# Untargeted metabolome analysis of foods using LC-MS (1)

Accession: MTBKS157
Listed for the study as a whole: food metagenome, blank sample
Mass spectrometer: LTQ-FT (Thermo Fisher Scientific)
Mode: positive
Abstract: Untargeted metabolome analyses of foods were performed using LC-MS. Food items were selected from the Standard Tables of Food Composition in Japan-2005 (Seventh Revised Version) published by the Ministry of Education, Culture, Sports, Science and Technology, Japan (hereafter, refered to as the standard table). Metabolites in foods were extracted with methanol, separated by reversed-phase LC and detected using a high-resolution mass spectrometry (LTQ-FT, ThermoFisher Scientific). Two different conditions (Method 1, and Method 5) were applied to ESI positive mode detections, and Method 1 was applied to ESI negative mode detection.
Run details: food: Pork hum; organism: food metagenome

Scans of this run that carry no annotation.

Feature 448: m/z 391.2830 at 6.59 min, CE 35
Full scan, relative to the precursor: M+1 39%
148.9968,281 | 167.1153,325 | 167.9083,256 | 260.9094,203 | 278.8647,246 | 280.0569,1000

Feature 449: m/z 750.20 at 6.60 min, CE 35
397.6112,160 | 675.6943,1000 | 714.4467,200 | 726.5915,525

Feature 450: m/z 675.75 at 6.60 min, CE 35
208.4035,161 | 417.0870,1000 | 658.7031,500

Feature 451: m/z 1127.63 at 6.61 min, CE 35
1032.2095,1000

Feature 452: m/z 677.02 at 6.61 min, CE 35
563.3737,939 | 578.1848,207 | 602.7113,534 | 606.1447,921 | 649.2844,428 | 650.4664,217 | 657.3187,1000 | 658.6719,848

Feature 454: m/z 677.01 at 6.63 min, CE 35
605.8774,220 | 629.8337,206 | 658.6208,1000

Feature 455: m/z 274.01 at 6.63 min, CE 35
129.9898,181 | 175.0497,214 | 196.1365,64 | 199.1077,129 | 228.1356,483 | 232.1458,78 | 233.2072,1000

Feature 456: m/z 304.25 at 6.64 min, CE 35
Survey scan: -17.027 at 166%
177.8959,50 | 198.9257,53 | 258.8231,140 | 262.8625,1000 | 263.9125,263 | 280.7404,220 | 281.7147,80 | 283.7933,123 | 285.8304,48 | 286.8615,414

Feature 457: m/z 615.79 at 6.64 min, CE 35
443.1918,187 | 449.3057,207 | 584.4465,1000

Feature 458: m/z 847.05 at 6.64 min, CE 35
297.2522,230 | 465.4305,1000 | 569.7034,809

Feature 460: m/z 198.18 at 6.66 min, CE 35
67.0315,211 | 78.9238,210 | 94.9923,380 | 97.0307,1000 | 100.1370,289 | 114.0483,298 | 120.9548,604 | 127.9641,177 | 179.9446,730 | 181.0048,147

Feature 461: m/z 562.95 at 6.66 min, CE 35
413.3028,284 | 483.0307,312 | 483.7325,285 | 491.4248,788 | 517.0933,1000 | 526.8405,876
